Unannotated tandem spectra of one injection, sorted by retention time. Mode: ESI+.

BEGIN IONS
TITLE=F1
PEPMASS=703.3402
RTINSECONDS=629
184.071 100
703.340 67
393.174 50
439.136 48
440.140 15
339.284 14
185.069 11
125.001 11
645.302 7
394.182 7
END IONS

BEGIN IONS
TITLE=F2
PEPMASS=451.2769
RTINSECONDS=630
451.278 100
195.146 9
187.040 8
249.297 8
225.072 8
262.147 8
175.146 7
336.185 7
168.041 7
235.978 6
END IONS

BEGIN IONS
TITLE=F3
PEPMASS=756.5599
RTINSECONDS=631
184.072 100
756.552 41
337.271 32
365.303 8
363.286 7
338.275 7
359.257 6
339.290 5
392.287 5
617.580 5
END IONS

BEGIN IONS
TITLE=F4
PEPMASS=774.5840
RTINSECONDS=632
184.070 100
633.572 33
634.571 20
339.282 20
265.243 8
185.072 8
340.285 7
186.072 6
772.609 6
635.576 6
END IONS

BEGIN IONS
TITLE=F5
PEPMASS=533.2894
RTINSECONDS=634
533.288 100
349.147 12
342.895 12
185.005 12
121.026 12
304.922 12
325.892 12
291.220 11
349.173 11
439.915 11
END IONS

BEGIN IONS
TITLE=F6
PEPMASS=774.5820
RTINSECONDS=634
184.069 100
633.564 34
339.282 17
634.574 14
185.074 11
340.288 6
774.580 6
631.552 5
772.616 5
295.296 5
END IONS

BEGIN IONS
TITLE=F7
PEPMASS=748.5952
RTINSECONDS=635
184.068 100
605.530 27
606.532 17
109.099 6
748.594 6
310.299 5
607.539 4
121.101 4
185.070 4
308.284 4
END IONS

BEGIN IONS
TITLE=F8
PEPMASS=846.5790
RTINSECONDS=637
661.578 100
662.581 43
184.065 42
352.268 19
663.581 11
397.345 10
339.271 10
95.082 8
247.228 8
660.561 7
END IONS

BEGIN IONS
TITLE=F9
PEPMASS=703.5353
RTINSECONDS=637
184.064 100
660.254 15
659.253 12
185.067 10
661.258 7
703.528 4
313.255 3
339.273 3
564.534 3
264.260 3
END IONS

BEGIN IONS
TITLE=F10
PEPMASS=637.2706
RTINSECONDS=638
637.271 100
449.125 29
581.209 13
450.131 11
147.110 6
271.190 6
582.214 5
239.034 3
227.039 3
215.130 3
END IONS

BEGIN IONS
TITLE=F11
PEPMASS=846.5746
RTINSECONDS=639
661.576 100
184.063 75
662.581 37
265.237 21
663.583 13
659.564 13
185.065 8
352.264 7
661.650 7
398.348 7
END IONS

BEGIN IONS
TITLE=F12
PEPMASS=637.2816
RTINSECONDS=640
637.281 100
449.134 40
581.224 13
265.261 8
450.135 7
582.225 7
264.259 6
283.103 5
147.114 5
184.066 4
END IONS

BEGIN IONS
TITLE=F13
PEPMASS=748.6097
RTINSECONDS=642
184.071 100
605.542 27
606.544 14
185.074 8
607.552 7
748.605 4
265.247 3
339.286 3
604.532 2
124.998 2
END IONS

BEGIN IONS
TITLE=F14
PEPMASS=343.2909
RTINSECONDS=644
184.076 100
264.274 78
265.272 23
125.001 16
185.078 14
98.986 10
186.084 8
105.046 8
104.947 7
257.268 7
END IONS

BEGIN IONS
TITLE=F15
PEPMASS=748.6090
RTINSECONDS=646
184.071 100
605.539 24
606.544 15
185.074 7
748.603 6
124.998 5
265.248 5
186.077 4
607.552 4
608.555 3
END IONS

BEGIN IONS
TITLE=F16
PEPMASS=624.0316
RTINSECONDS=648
622.027 100
540.005 15
477.988 5
393.969 4
558.016 4
475.991 3
455.985 3
413.973 3
624.031 2
351.958 2
END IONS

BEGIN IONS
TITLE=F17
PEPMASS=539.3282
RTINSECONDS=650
539.331 100
184.073 19
123.115 13
389.303 13
415.173 13
264.276 13
267.163 12
203.049 12
387.762 12
486.084 12
END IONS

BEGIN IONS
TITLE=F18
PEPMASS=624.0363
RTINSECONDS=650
622.032 100
540.008 11
477.991 7
558.019 4
475.994 4
393.974 3
455.989 3
415.974 3
624.035 3
331.954 2
END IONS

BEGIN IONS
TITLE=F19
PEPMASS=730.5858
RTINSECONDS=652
339.293 100
184.075 84
337.272 33
294.326 31
392.302 27
121.105 25
591.575 24
544.506 20
340.295 18
668.498 17
END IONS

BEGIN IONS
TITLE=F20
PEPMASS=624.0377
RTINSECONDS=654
622.032 100
540.007 16
477.991 5
558.017 5
393.972 4
455.989 4
475.995 4
624.040 3
541.011 2
331.958 2
END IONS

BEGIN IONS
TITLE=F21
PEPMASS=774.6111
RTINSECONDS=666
184.076 100
633.589 39
185.077 19
634.595 10
339.293 6
635.600 5
340.300 5
361.286 4
589.538 4
137.137 4
END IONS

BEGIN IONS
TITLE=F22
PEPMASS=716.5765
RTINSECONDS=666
264.273 100
184.076 88
518.502 34
265.275 31
252.272 31
536.512 30
282.283 18
519.507 15
283.285 9
506.502 9
END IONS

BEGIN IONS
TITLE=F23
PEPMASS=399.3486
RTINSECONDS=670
184.073 100
115.964 46
242.009 35
117.961 20
207.065 18
247.937 17
110.980 16
185.074 16
255.107 16
201.836 16
END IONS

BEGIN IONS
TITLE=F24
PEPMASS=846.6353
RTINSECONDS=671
661.623 100
184.077 57
662.626 41
659.611 11
352.292 10
265.253 8
397.376 8
663.632 7
660.614 6
185.081 5
END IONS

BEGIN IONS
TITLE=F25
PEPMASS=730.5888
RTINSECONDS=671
184.077 100
339.294 42
340.297 17
185.080 17
392.298 14
668.510 13
591.576 10
669.510 10
337.280 9
109.103 9
END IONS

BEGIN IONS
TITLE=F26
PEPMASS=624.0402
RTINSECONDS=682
622.036 100
540.011 15
477.993 6
558.021 5
393.975 5
455.993 4
475.999 4
624.038 3
415.980 2
413.981 2
END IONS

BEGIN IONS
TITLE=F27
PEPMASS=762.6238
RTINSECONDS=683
184.078 100
582.556 52
282.285 37
583.560 23
300.297 21
600.568 21
564.545 13
264.273 11
601.572 11
185.080 11
END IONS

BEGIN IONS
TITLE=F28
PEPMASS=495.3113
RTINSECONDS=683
495.310 100
184.079 14
158.079 10
195.932 8
203.186 8
345.158 7
200.064 7
381.424 7
172.922 7
229.002 7
END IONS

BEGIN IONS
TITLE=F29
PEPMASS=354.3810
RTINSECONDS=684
354.379 100
284.302 52
184.077 45
265.276 17
189.011 13
158.157 12
125.004 12
116.112 11
285.304 10
264.284 9
END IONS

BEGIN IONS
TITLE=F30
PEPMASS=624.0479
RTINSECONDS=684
622.043 100
540.017 15
478.000 6
558.028 4
393.981 4
415.982 4
331.959 3
476.004 3
455.997 3
413.986 3
END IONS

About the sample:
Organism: Homo sapiens
Instrument: maXis
Study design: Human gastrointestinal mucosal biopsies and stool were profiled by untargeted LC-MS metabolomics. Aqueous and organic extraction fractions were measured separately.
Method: organic extract, maXis
Material: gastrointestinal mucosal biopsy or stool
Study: Human dataset
